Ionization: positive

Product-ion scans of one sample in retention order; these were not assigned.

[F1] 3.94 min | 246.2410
#m/z (Th),Relative
246.2429,100
228.2299,12
227.1431,8
227.1683,8
116.9879,8
102.0834,8
170.9377,7
189.0015,6
195.0304,6
204.9903,6
227.1117,6
116.0624,5

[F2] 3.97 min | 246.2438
#m/z (Th),Relative
246.2444,100
228.2286,17
106.0862,9
219.0458,7
132.0185,6
237.0214,6
218.9824,5
219.1078,5
237.0417,5
123.0819,5
229.2370,5
224.9896,4
119.0757,4
162.9760,4

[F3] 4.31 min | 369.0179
#m/z (Th),Relative
167.9378,100
333.1970,100
298.1814,98
267.9672,86
367.2071,86
322.2183,79
339.1758,79
187.9528,76
271.0368,76
319.0249,76
348.7147,76
197.9061,74
212.0322,74
357.9985,71
302.0901,64
311.0627,62
338.9979,62
353.9682,62
295.2317,57
349.0018,57
113.0482,55
269.9445,55
367.2447,55
323.9966,52
327.0578,52
332.9598,52
369.0134,52
205.0510,50
273.8709,50
120.9777,48

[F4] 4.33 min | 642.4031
#m/z (Th),Relative
321.3885,100
327.9707,84
162.9615,78
190.1220,76
506.8919,76
622.0630,76
155.0965,73
346.6880,71
444.8665,67
482.2035,67
503.1635,64
410.9891,62
617.8448,60
620.9724,60
347.9329,58
395.0567,58
482.4875,58
229.9918,56
414.7740,56
640.7828,56
335.0117,53
400.4137,53
537.5272,53
83.0790,51
197.0780,51
239.1343,51
493.2841,51
182.9631,49
394.2966,49
604.2234,49
639.7123,49
131.0477,47
351.9543,47
102.0651,44
352.9492,44
395.1646,44

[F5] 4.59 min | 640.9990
#m/z (Th),Relative
640.9987,100
602.0052,42
89.0617,32
279.1866,32
512.0388,26
539.7471,25
639.3956,23
346.0758,23
375.8807,22
622.0466,22
348.0939,21
491.1377,21
626.2998,21
313.1548,20
269.1403,19
516.3449,18
594.0723,18
133.0830,17
255.0641,17
290.9108,17
87.0384,17
144.1052,17
203.9629,17
255.1479,17
282.8764,17
331.1894,17
397.0885,17
411.2653,16
451.2605,16
508.0412,16
607.4961,15
317.1315,15
387.1652,15
638.0042,15
121.1012,14
367.0795,14

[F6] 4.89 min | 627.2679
#m/z (Th),Relative
624.0308,100
627.2697,49
625.0349,20
623.0304,17
439.1584,16
301.0973,13
471.1964,12
539.3996,12
263.0733,11
133.0903,11
624.0963,11
248.9230,10
287.9476,10
454.7672,10
311.9572,10
479.9887,10
327.3628,10
227.0619,10
227.1331,10
540.0084,10
571.0946,10
221.1310,9
590.6882,9
542.0150,9
405.4853,8
580.1090,8
617.1077,8
246.9203,8
253.9921,8
351.7103,8
497.0805,8
224.9252,7
266.9373,7
213.1068,7
232.9242,7
557.3376,7

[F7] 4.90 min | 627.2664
#m/z (Th),Relative
624.0350,100
627.2719,16
89.0614,15
625.0329,13
245.0628,13
133.0873,12
457.1758,9
595.3425,9
439.1584,8
453.1597,8
622.0202,8
623.0222,7
346.9358,7
177.1118,6
263.0809,6
228.9095,6
395.2108,6
429.1598,6
203.0686,6
257.1608,6
153.0923,6
244.9671,6
279.1857,6
625.2906,5
409.2206,5
125.0956,5
128.9929,5
185.9472,5
289.9309,5
437.0355,5
246.9236,5
123.1142,5
213.1187,5
248.9350,5
249.1090,5
266.0249,5

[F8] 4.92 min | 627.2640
#m/z (Th),Relative
624.0381,100
627.2695,34
540.9999,20
623.0264,17
625.0251,14
89.0608,12
542.0137,12
331.9495,12
457.1647,11
570.0112,11
624.3181,10
301.0967,10
440.1835,10
190.1055,9
417.0105,9
607.2742,9
144.0750,9
231.0480,9
333.9565,9
392.0292,8
560.0342,8
624.4452,8
183.0153,8
204.9796,8
256.1201,8
493.7816,8
213.2366,7
563.9434,7
244.0595,7
469.2412,7
587.0251,7
591.8596,7
113.0579,7
117.0885,7
133.0882,7
165.0179,7

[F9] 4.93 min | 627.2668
#m/z (Th),Relative
624.0355,100
623.0310,20
542.0155,12
267.9312,10
625.3674,10
245.0706,9
624.3151,9
245.9352,9
345.3829,8
262.1343,8
367.2062,8
393.9765,7
414.9811,7
115.0762,7
259.8094,7
547.6618,7
123.0145,7
213.2530,7
559.3282,7
625.0472,6
362.9737,6
580.0659,6
623.7104,6
153.0988,6
387.0872,6
445.8293,6
205.9810,6
223.9675,6
227.8947,6
243.1255,6
355.2292,6
460.9290,6
577.3451,6
90.0530,5
177.9819,5
185.9506,5

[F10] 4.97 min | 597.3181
#m/z (Th),Relative
133.0844,100
595.3389,83
560.8531,79
89.0597,70
153.0916,66
345.1295,66
377.2524,66
587.8269,66
594.8524,66
209.1038,64
217.1180,64
235.1507,60
117.0925,57
311.2107,57
577.0128,57
578.7993,57
131.0872,55
555.0327,55
301.9593,53
544.6449,53
97.0991,51
135.0434,49
218.1203,49
580.3242,49
203.1330,47
303.1787,47
347.2261,47
541.0789,47
267.1636,45
274.9795,45
436.1726,45
118.0004,43
324.8689,43
535.0886,43
570.0252,43
85.0659,42

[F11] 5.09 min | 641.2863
#m/z (Th),Relative
641.2848,100
227.1229,35
453.1875,31
245.0698,21
133.0826,17
471.1932,16
637.7332,14
171.1009,12
395.1563,12
534.8022,11
225.7829,11
263.0806,11
441.9088,11
80.0523,10
151.0773,10
298.9196,10
217.0684,10
403.2079,10
283.1607,9
185.0767,9
220.9626,9
309.1794,9
165.1039,9
482.1653,9
265.1409,8
117.0900,8
472.1899,8
596.3564,8
264.0821,8
352.9698,8
523.3016,8
539.7595,8
630.9984,7
83.0849,7
173.1088,7
541.4838,7

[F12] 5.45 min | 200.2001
#m/z (Th),Relative
200.2026,100
88.0632,13
156.0702,9
115.9573,7
82.9428,7
176.0136,7
140.1489,6
176.9874,6
84.9585,6

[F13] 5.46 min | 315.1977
#m/z (Th),Relative
315.1952,100
187.1137,32
213.1280,14
227.1557,12
196.1146,10
199.0657,9
279.2404,9
296.1134,9
258.9146,8
161.1345,7
302.9158,7
188.1257,7
274.9945,7
276.0008,6
145.0661,6
200.0152,6
295.2238,6
99.9849,6
276.9967,6
115.0536,5
133.0996,5
157.0482,5
313.1798,5
113.0584,5
159.0378,5
169.0535,5
197.0571,5
263.0753,5
232.1120,5
245.0623,5
171.0766,4
199.1118,4

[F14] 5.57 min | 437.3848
#m/z (Th),Relative
437.3872,100
435.3260,32
435.3767,17
157.0938,14
382.1825,9
142.0488,9
434.9249,9
198.9812,8
379.2169,8
382.9786,8
381.0213,7
395.2079,7
427.0487,7
119.0810,6
317.1495,6
140.0137,6
412.2006,6
367.9311,6
378.6742,6
389.0037,6
261.2311,6
286.9823,6
333.1402,6
435.1284,6
385.2809,5
158.1011,5
250.9701,5
303.8887,5
377.1895,5
202.9091,5
228.8701,5
249.2163,5
348.8925,5
427.0130,5
309.1710,5
334.0400,5

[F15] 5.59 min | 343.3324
#m/z (Th),Relative
282.2786,100
343.3334,82
283.2796,19
326.3107,13
327.3129,11
88.0757,10
341.2113,6
341.2371,6
282.2036,6
323.6747,5
340.1991,5
313.1687,5
235.0777,5
280.9258,5
116.9852,4
268.0535,4
288.0072,4
157.0290,4
157.1257,4
341.3215,4

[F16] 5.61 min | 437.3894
#m/z (Th),Relative
435.3175,100
139.0840,38
157.0945,38
435.2758,32
147.0186,30
163.0825,28
375.9612,25
434.2597,25
319.0578,25
361.0051,25
87.0468,24
134.9261,24
200.0963,24
435.3916,24
394.3532,22
419.1799,22
199.1238,21
401.8917,21
158.0988,19
405.1509,19
422.0019,19
223.0460,18
394.2591,18
411.1692,18
203.1062,17
238.1185,17
325.3246,17
350.3126,17
363.3113,17
383.1401,17
373.1180,16
404.1728,16
213.0401,15
223.0202,15
393.1637,15

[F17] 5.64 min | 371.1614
#m/z (Th),Relative
371.1611,100
339.0023,48
349.0017,41
358.0103,31
369.3037,30
254.9194,20
329.1661,17
205.9756,16
339.7265,15
352.6762,15
350.0173,13
369.3480,13
338.7363,13
358.0799,13
133.0730,13
346.0325,12
171.1429,11
254.0399,11
357.7164,11
369.0120,11
185.0346,11
194.9019,11
360.2081,11
136.9859,10
327.0065,10
313.1747,9
328.0102,9
120.9761,9
121.0663,9
138.9843,9
163.0277,9
271.9290,9
285.9850,9
331.9593,9
364.8862,9
360.0020,9

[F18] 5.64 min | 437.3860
#m/z (Th),Relative
437.3850,100
157.0981,27
325.3184,17
350.1859,11
171.0147,10
216.9326,10
288.0946,10
111.0545,8
152.9823,8
154.0960,8
435.3242,8
279.1649,8
409.0089,8
435.2444,8
353.2583,8
394.9951,8
229.0421,7
397.7563,7
425.3363,7
313.0207,7
287.1752,6
398.0370,6
157.0686,6
187.0496,6
372.1685,6
396.2692,6
302.9866,5
341.2004,5

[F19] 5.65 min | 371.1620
#m/z (Th),Relative
371.1650,100
349.0146,25
265.9353,18
281.0450,15
358.0028,15
249.0653,14
327.1883,14
339.7054,14
169.0991,13
123.9956,13
246.9263,13
317.2355,13
360.0080,13
109.0734,12
300.1371,12
346.2127,12
365.1885,12
369.2778,12
293.0689,12
350.9875,12
319.9810,12
348.6881,12
328.0000,11
329.1921,11
329.9982,11
338.7379,11
357.3748,11
148.8999,10
369.3226,10

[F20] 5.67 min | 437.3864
#m/z (Th),Relative
437.3844,100
157.0952,25
170.9039,9
435.3173,7
158.0935,7
325.3172,7
230.1586,6
237.1082,6
315.0721,6
222.9479,5
244.1829,5
132.0363,5
291.1695,5
349.9856,5
435.2464,5
337.2542,5
233.0749,4
192.8814,4
419.3315,4
283.2658,4
383.9937,4

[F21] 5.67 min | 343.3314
#m/z (Th),Relative
282.2768,100
343.3339,66
283.2863,17
326.3060,11
341.2709,6
341.1933,5
105.0796,5
319.9779,4

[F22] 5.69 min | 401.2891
#m/z (Th),Relative
401.2897,100
282.2760,16
368.0042,13
367.0022,12
382.3079,12
133.9705,11
376.9938,10
356.0525,7
363.2015,7
362.7904,7
391.0238,7
399.3025,6
357.9710,6
95.0772,6
373.0347,6
183.9507,6
291.2102,6
115.0751,5
259.0393,5
363.1695,5
356.9858,5
255.1258,5
212.9201,4

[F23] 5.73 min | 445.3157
#m/z (Th),Relative
445.3141,100
419.1855,40
442.1905,17
443.2285,16
437.1869,14
419.1548,14
125.0939,12
169.0466,12
443.3591,12
401.6577,11
383.3478,10
161.0825,10
305.1131,10
401.1769,10
403.2133,9
253.1926,9
342.8892,9
258.9930,9
359.1756,8
241.1963,8
292.9738,8
369.9742,8
384.0222,8
162.0659,7
116.9702,7
291.0166,7
295.0174,7
402.1692,6
365.1417,6
410.1781,6
424.1758,6
277.0041,6
421.1788,6

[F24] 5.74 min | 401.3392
#m/z (Th),Relative
282.2805,100
401.3416,57
346.9916,16
365.9972,16
133.0664,15
115.9578,13
378.7363,13
165.0573,12
133.9776,11
159.0245,10
245.9144,10
272.1204,10
283.2817,10
77.0079,10
161.9663,10
215.0529,10
363.2457,9
223.1713,9
327.0404,9
367.1982,9
184.9989,8
366.9966,8
101.0647,7
306.9822,7
316.9349,7
216.9749,7
273.0928,7
283.3129,7
240.9713,7
280.1725,7
321.1496,7
399.2518,7
206.0200,6
325.9904,6
381.1099,6

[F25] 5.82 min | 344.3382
#m/z (Th),Relative
282.2787,100
283.2835,27
344.3358,19
284.3014,9
310.2750,7
283.9780,6
327.1932,6
281.0654,6
105.0922,6
282.3194,5
181.0984,5
262.1358,5
303.2864,5
329.2437,5
88.0751,5
342.2675,5
274.0473,5
93.0697,4
169.9471,4
326.3045,4
151.9779,4
325.2430,4

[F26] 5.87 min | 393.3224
#m/z (Th),Relative
393.3232,100
281.3042,13
283.0475,11
299.1572,9
183.1157,9
297.9907,8
391.2036,8
187.0294,7
218.0447,7
271.0510,7
77.0186,7
304.9511,7
308.9875,7
391.3055,7
332.9669,6
391.2408,6
391.2702,6
163.0259,6
211.0608,6
282.2707,6
349.2579,6
243.0632,6
197.0989,5
326.9059,5

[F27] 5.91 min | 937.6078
#m/z (Th),Relative
937.6156,100
824.4936,8
399.0740,5
933.6522,5
595.4246,5
283.0102,4
849.6772,4
507.3627,4
525.4490,4
621.9958,4
889.1667,4
922.5633,4
681.2457,4
772.3721,4
225.0221,4
277.0913,4
403.1812,4
450.0963,4
611.0636,4
633.3660,4
759.3155,4
833.2781,4
875.9468,4
224.9469,4
261.0650,4
485.9358,4
590.0067,4
615.3051,4
671.0842,4
754.1414,4
821.5178,4
258.0569,3
273.0377,3
531.2101,3
773.7881,3
852.0076,3

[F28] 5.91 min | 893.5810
#m/z (Th),Relative
893.5790,100
787.0167,5
701.7718,5
538.3026,5
561.5688,5
809.9619,5
565.2711,5
757.8862,4
833.2957,4
274.0699,4
161.0962,4
290.8171,4
463.3001,4
593.2765,4
770.1040,4
325.3086,4
512.2698,4
812.6512,4
307.2632,3
413.1520,3
667.3429,3
277.0958,3
504.9225,3
739.0626,3
742.2980,3
858.2390,3
617.7587,3
709.3815,3
832.8966,3
883.9907,3
241.0114,3
290.0022,3
409.1270,3
423.0554,3
504.1385,3
595.4018,3

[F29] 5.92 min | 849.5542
#m/z (Th),Relative
849.5543,100
341.8932,6
138.0900,6
666.9208,5
847.4594,5
218.0796,5
353.1685,5
847.1197,5
815.3065,4
325.9460,4
790.2814,4
812.5342,4
491.1448,4
539.3027,4
500.2837,4
597.3904,4
813.2126,4
834.9113,4
502.2735,4
513.0089,4
763.9990,4
784.2059,4
221.0650,3
252.0663,3
479.2458,3
502.8580,3
189.0711,3
273.0358,3
776.3167,3
317.2094,3
559.3370,3
758.7211,3
804.3577,3
830.5792,3
432.8640,3
452.2184,3

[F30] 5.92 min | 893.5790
#m/z (Th),Relative
893.5768,100
455.0915,6
820.4885,6
322.2369,5
379.0206,5
242.1272,4
308.9919,4
369.1751,4
629.2393,4
776.9026,4
891.1012,4
135.0031,3
551.3820,3
671.0491,3
673.6268,3
823.6882,3
793.5408,3
889.4186,3
213.0458,3
400.1676,3
533.4257,3
696.3601,3
890.2377,3
887.7368,3
419.1678,3
514.8822,3
567.3013,3
803.0342,3
835.0660,3
267.1845,3
436.0439,3
517.8106,3
691.6451,3
706.9728,3
321.2271,3
337.2261,3
